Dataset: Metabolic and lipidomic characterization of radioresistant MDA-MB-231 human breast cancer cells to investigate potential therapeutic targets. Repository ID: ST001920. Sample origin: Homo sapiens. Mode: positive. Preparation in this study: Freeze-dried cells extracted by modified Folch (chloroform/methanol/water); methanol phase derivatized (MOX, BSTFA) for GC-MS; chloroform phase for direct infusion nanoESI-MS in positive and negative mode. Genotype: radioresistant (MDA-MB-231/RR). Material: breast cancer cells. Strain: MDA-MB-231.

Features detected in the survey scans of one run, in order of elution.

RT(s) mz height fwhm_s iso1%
14 828.6 1.5e4 2 -
14 644.5 1.3e4 1 -
14 769.0 1.2e4 1 -
14 706.5 2.2e4 4 -
14 984.4 1.9e4 1 -
14 748.2 1.9e4 1 -
14 984.6 1.8e4 1 -
14 770.5 1.7e4 1 -
14 632.6 1.6e4 2 -
14 480.5 1.6e4 2 -
14 679.8 1.4e4 2 -
14 583.1 1.3e4 2 -
14 485.0 1.9e4 6 -
14 735.5 1.8e4 4 -
14 564.3 1.8e4 3 -
14 1041.0 1.6e4 2 83
14 791.6 1.4e4 1 -
14 1082.7 1.2e4 1 -
14 774.2 2.1e4 4 -
14 640.2 1.8e4 3 -
14 706.2 1.6e4 5 -
14 752.6 1.5e4 1 -
14 718.0 1.3e4 1 -
14 621.4 1.3e4 1 -
14 910.1 1.2e4 1 -
14 707.5 2.2e4 15 -
14 813.5 1.9e4 5 -
14 831.1 1.8e4 3 -
14 828.3 1.6e4 3 -
14 623.7 1.6e4 5 -
14 959.1 1.6e4 1 -
14 685.4 1.5e4 3 -
14 1053.5 1.3e4 2 -
14 590.6 1.8e4 8 -
14 617.1 1.7e4 3 -
14 621.0 1.5e4 2 -
14 764.2 1.4e4 1 -
14 931.9 1.4e4 1 -
14 918.6 1.2e4 1 -
14 811.9 1.2e4 1 -
14 733.0 1.9e4 2 -
14 782.9 1.9e4 1 -
14 766.3 1.9e4 4 -
14 987.5 1.7e4 1 -
14 702.4 1.7e4 5 -
14 671.8 1.5e4 2 -
14 848.1 1.5e4 1 -
14 756.3 1.3e4 1 -
14 773.2 1.3e4 3 -
15 1008.9 2.7e4 6 -
15 721.2 2.6e4 10 49
15 777.2 2.2e4 7 -
15 730.6 2.0e4 2 -
15 796.1 2.0e4 13 -
15 1035.4 2.0e4 5 -
15 1042.9 1.7e4 1 74
15 598.6 1.7e4 5 -
15 1027.9 1.7e4 1 -
15 1040.1 1.6e4 2 -
15 522.4 1.5e4 3 -
15 629.0 1.5e4 8 -
15 848.6 1.5e4 1 -
15 657.4 1.5e4 3 -
15 777.7 1.4e4 4 -
15 644.1 1.4e4 1 -
15 943.9 1.4e4 2 -
15 658.4 1.3e4 1 -
15 1069.2 1.2e4 1 -
15 536.8 1.2e4 1 -
15 612.9 2.6e4 5 -
15 814.9 2.6e4 9 -
15 831.7 2.2e4 15 -
15 615.7 1.7e4 2 -
15 1031.8 1.5e4 1 -
15 484.9 1.5e4 4 -
15 832.6 2.3e4 10 -
15 622.9 2.2e4 4 -
15 794.5 2.1e4 11 81
15 744.5 2.0e4 6 69
15 823.2 1.9e4 7 -
15 671.3 1.8e4 8 -
15 1168.2 1.7e4 6 -
15 850.8 1.6e4 1 -
15 894.5 1.6e4 2 -
15 843.2 1.5e4 1 -
15 708.3 1.3e4 1 -
15 762.6 2.6e4 10 -
15 686.1 2.0e4 10 -
15 827.1 1.9e4 6 -
15 641.9 1.8e4 3 -
15 639.1 1.8e4 8 -
15 1040.4 1.5e4 4 -
15 630.8 1.5e4 4 -
15 485.3 1.4e4 3 -
15 1060.0 1.3e4 1 -
15 1058.1 1.2e4 1 -
15 808.5 2.5e4 11 -
15 817.6 2.5e4 8 -
15 792.4 2.0e4 4 67
15 508.6 2.0e4 2 -
15 730.4 1.9e4 5 -
15 642.9 1.8e4 6 -
15 808.2 1.7e4 3 -
15 828.8 1.6e4 1 -
15 614.1 1.6e4 5 -
15 1170.2 1.4e4 2 -
15 1073.8 1.3e4 1 -
15 706.9 1.2e4 2 -
15 734.2 2.2e4 4 -
15 564.6 2.0e4 1 -
15 704.6 2.0e4 7 -
15 614.5 1.9e4 4 -
15 778.4 1.5e4 2 -
15 701.5 1.3e4 2 -
15 624.4 2.4e4 4 -
15 825.9 2.2e4 3 -
15 684.0 1.7e4 3 -
15 775.9 1.5e4 1 -
15 772.3 1.3e4 1 -
15 772.9 1.3e4 1 -
15 772.6 2.2e4 4 76
15 1072.1 1.9e4 2 -
15 575.4 1.8e4 7 -
15 844.0 1.6e4 3 -
15 1033.5 1.6e4 1 -
15 637.5 1.4e4 1 -
15 724.3 1.2e4 4 -
15 911.8 1.2e4 2 -
15 643.2 1.2e4 3 -
16 1036.0 2.3e4 6 -
16 575.8 1.9e4 4 -
16 924.6 1.7e4 3 -
16 780.4 1.6e4 4 -
16 1069.4 1.5e4 1 -
16 840.3 1.4e4 3 -
16 829.6 1.3e4 3 -
16 654.4 1.3e4 2 -
16 756.6 1.3e4 1 -
16 617.9 1.2e4 1 -
16 1037.9 1.2e4 1 -
16 625.0 2.4e4 15 -
16 684.9 2.3e4 5 -
16 687.4 2.3e4 3 -
16 746.7 2.2e4 1 -
16 921.5 1.7e4 2 -
16 668.1 1.5e4 2 -
16 749.3 1.3e4 1 -
16 629.6 1.2e4 1 -
16 742.4 1.2e4 1 -
16 824.4 2.1e4 12 -
16 600.5 2.0e4 3 -
16 1070.6 2.0e4 2 69
16 732.0 1.8e4 2 -
16 904.4 1.7e4 1 -
16 1072.5 1.7e4 1 -
16 807.5 1.6e4 6 -
16 959.4 1.6e4 0 -
16 702.6 1.6e4 2 -
16 831.1 1.5e4 1 -
16 1169.2 1.4e4 3 -
16 876.5 1.4e4 6 -
16 1025.3 1.4e4 1 -
16 676.3 1.4e4 3 -
16 566.5 1.3e4 2 -
16 686.4 2.0e4 13 -
16 834.9 2.0e4 6 -
16 792.2 1.9e4 4 -
16 1038.1 1.8e4 3 102
16 894.6 1.8e4 4 -
16 1070.1 1.6e4 8 -
16 1032.3 1.6e4 2 87
16 533.3 1.5e4 1 -
16 648.4 1.5e4 2 -
16 688.1 1.5e4 3 -
16 632.6 1.5e4 6 -
16 480.8 1.4e4 2 -
16 826.7 1.3e4 4 -
16 605.9 1.3e4 1 -
16 531.9 2.5e4 3 -
16 612.7 2.5e4 4 -
16 612.4 2.4e4 7 -
16 747.5 1.9e4 12 -
16 836.2 1.8e4 12 -
16 769.4 1.7e4 5 -
16 655.2 1.6e4 2 -
16 597.4 1.6e4 2 -
16 842.7 1.4e4 2 -
16 644.9 1.4e4 2 -
16 673.2 1.3e4 2 -
16 577.1 2.5e4 2 -
16 748.4 2.2e4 6 -
16 813.6 1.7e4 1 -
16 763.5 1.5e4 6 -
16 827.9 1.3e4 1 -
16 748.0 1.8e4 1 -
16 1168.3 1.7e4 3 -
16 653.9 1.4e4 1 -
16 1043.3 1.3e4 3 -
16 816.1 2.4e4 2 -
16 575.8 2.2e4 8 -
16 606.7 1.9e4 9 -
16 850.4 1.8e4 2 -
16 679.8 1.6e4 2 -
16 567.0 1.4e4 3 -
16 1027.2 1.4e4 1 -
16 793.6 1.4e4 3 -
16 535.1 1.2e4 1 -
16 1055.2 1.2e4 1 -
16 736.5 1.2e4 3 -
17 775.4 2.7e4 1 -
17 1035.0 2.2e4 15 -
17 641.6 1.7e4 1 -
17 640.3 1.6e4 2 -
17 707.3 1.5e4 4 -
17 778.1 1.5e4 4 77
17 813.0 1.4e4 2 -
17 1088.5 1.3e4 2 -
17 1038.6 2.6e4 1 55
17 718.4 2.2e4 6 -
17 1043.8 1.8e4 7 -
17 719.4 1.7e4 7 -
17 407.4 1.5e4 1 -
17 1014.8 1.5e4 1 -
17 951.5 1.4e4 1 -
17 836.5 1.4e4 2 -
17 1068.9 1.3e4 1 -
17 627.4 2.2e4 4 -
17 586.3 1.8e4 4 -
17 752.3 1.7e4 2 -
17 1054.3 1.5e4 2 -
17 1157.3 1.5e4 1 -
17 563.9 1.5e4 3 -
17 1068.6 1.4e4 3 -
17 750.6 1.4e4 1 -
17 537.0 1.3e4 4 -
17 1070.6 1.3e4 1 -
17 645.1 1.3e4 0 -
17 644.1 1.2e4 1 -
17 522.0 2.2e4 2 -
17 811.5 2.0e4 11 -
17 704.8 1.7e4 3 -
17 614.0 1.6e4 5 -
17 646.6 1.6e4 2 -
17 1039.5 1.4e4 2 -
17 844.2 1.4e4 1 -
17 1014.3 2.6e4 4 54
17 704.4 2.4e4 7 62
17 770.4 2.0e4 5 46
17 830.4 1.6e4 8 -
17 830.6 1.6e4 2 -
17 647.5 1.5e4 1 -
17 480.6 1.4e4 5 -
17 850.6 1.4e4 1 -
17 1026.5 1.4e4 1 -
17 905.5 1.3e4 1 -
17 1041.0 1.2e4 3 -
17 1032.6 1.2e4 0 -
17 590.8 2.6e4 4 -
17 823.4 2.3e4 4 68
17 706.5 2.2e4 5 -
17 685.5 2.1e4 2 -
17 825.9 1.8e4 10 -
17 730.5 1.5e4 3 -
17 677.2 1.5e4 3 -
17 615.9 1.5e4 1 -
17 608.7 2.5e4 1 -
17 641.0 2.4e4 12 -
17 821.3 2.3e4 2 -
17 833.2 2.1e4 4 -
17 986.0 1.9e4 5 -
17 750.3 1.8e4 8 -
17 823.8 1.8e4 1 -
17 919.7 1.7e4 2 -
17 772.3 1.5e4 2 -
17 1046.4 1.5e4 2 -
17 1044.4 1.5e4 5 -
17 1087.6 1.2e4 3 -
17 792.4 2.2e4 1 -
17 783.5 2.1e4 7 -
17 824.6 2.1e4 7 -
17 735.7 1.6e4 2 -
17 640.7 1.6e4 2 -
17 975.6 1.5e4 2 -
17 1071.4 1.4e4 2 102
17 837.5 1.4e4 3 -
17 749.6 1.4e4 2 -
17 597.1 1.3e4 1 -
17 838.8 1.3e4 1 -
17 669.4 1.3e4 3 -
17 1045.9 1.2e4 3 -
18 1033.0 2.0e4 1 -
18 1008.5 1.5e4 2 -
18 722.4 1.4e4 1 -
18 1068.3 1.4e4 2 -
18 944.0 1.3e4 1 -
18 959.7 1.2e4 2 -
18 768.5 2.6e4 7 -
18 624.5 2.2e4 1 -
18 623.0 2.0e4 2 -
18 597.0 1.9e4 5 -
18 777.0 1.8e4 1 -
18 1019.7 1.8e4 8 -
18 704.2 1.7e4 1 -
18 828.2 1.6e4 1 -
18 778.2 1.6e4 2 -
18 1071.9 1.5e4 3 -
18 921.2 1.5e4 1 -
18 1125.6 1.3e4 1 -
18 688.7 1.3e4 2 -
18 643.5 1.2e4 1 -
18 832.0 2.3e4 6 -
18 580.1 2.1e4 12 -
18 1169.5 1.8e4 7 -
18 582.9 1.8e4 1 -
18 821.2 1.8e4 1 -
18 667.6 1.8e4 1 62
18 910.2 1.5e4 1 -
18 893.5 1.5e4 2 -
18 702.0 1.4e4 2 -
18 904.4 1.2e4 2 -
18 1074.3 1.2e4 1 -
18 983.1 1.2e4 2 -
18 789.7 2.5e4 3 -
18 769.4 2.4e4 5 -
18 706.5 2.4e4 5 -
18 896.9 2.3e4 5 -
18 744.4 2.2e4 4 -
18 1033.5 1.9e4 9 -
18 563.6 1.7e4 2 -
18 828.0 1.6e4 2 -
18 583.2 1.5e4 3 -
18 844.2 1.4e4 1 -
18 1056.4 1.4e4 4 -
18 920.7 1.3e4 1 -
18 508.6 2.6e4 3 -
18 842.7 1.5e4 3 -
18 1067.0 1.3e4 2 -
18 987.4 1.2e4 2 -
18 983.4 1.2e4 1 -
18 522.0 1.2e4 1 -
18 505.9 2.1e4 1 -
18 1014.0 1.8e4 3 -
18 894.8 1.8e4 1 -
18 598.9 1.8e4 6 -
18 775.6 1.8e4 3 -
18 564.0 1.7e4 2 -
18 754.5 1.6e4 4 -
18 617.2 1.5e4 4 -
18 701.5 1.4e4 2 -
18 782.1 1.4e4 1 -
18 1023.1 1.3e4 2 -
18 756.6 1.3e4 2 -
18 903.8 1.3e4 2 -
18 744.5 2.1e4 4 61
18 1037.7 2.1e4 2 -
18 676.8 1.5e4 1 -
18 897.6 1.5e4 5 -
18 580.9 1.4e4 5 -
18 1100.1 1.3e4 1 -
18 600.9 1.3e4 6 -
18 742.2 1.2e4 3 -
18 481.5 1.2e4 2 -
18 798.5 2.2e4 1 -
18 795.1 2.2e4 6 -
18 583.0 2.0e4 4 -
18 837.0 2.0e4 4 -
18 522.7 1.9e4 2 -
18 823.6 1.7e4 1 -
18 580.4 1.6e4 3 -
18 1042.0 1.6e4 1 -
18 657.4 1.6e4 2 -
18 1057.5 1.6e4 1 -
18 752.3 1.5e4 4 -
18 731.8 1.5e4 1 -
18 587.1 1.3e4 1 -
18 946.2 1.2e4 1 -
19 614.9 2.2e4 2 -
19 813.1 2.1e4 4 -
19 799.5 2.1e4 2 -
19 763.6 2.0e4 6 -
19 631.1 2.0e4 6 -
19 632.9 1.6e4 10 -
19 1044.8 1.6e4 3 -
19 716.4 1.4e4 3 -
19 724.2 1.2e4 1 -
19 564.9 1.2e4 1 -
19 799.0 2.6e4 10 -
19 576.6 2.4e4 19 -
19 809.3 2.0e4 4 -
19 484.9 2.0e4 6 -
19 806.5 1.9e4 3 70
19 1168.3 1.9e4 10 -
19 615.9 1.8e4 6 -
19 772.4 1.8e4 2 -
19 828.4 1.7e4 3 -
19 778.5 1.7e4 4 -
19 680.0 1.6e4 5 -
19 1053.7 1.5e4 1 -
19 523.1 1.4e4 3 -
19 763.4 1.4e4 3 -
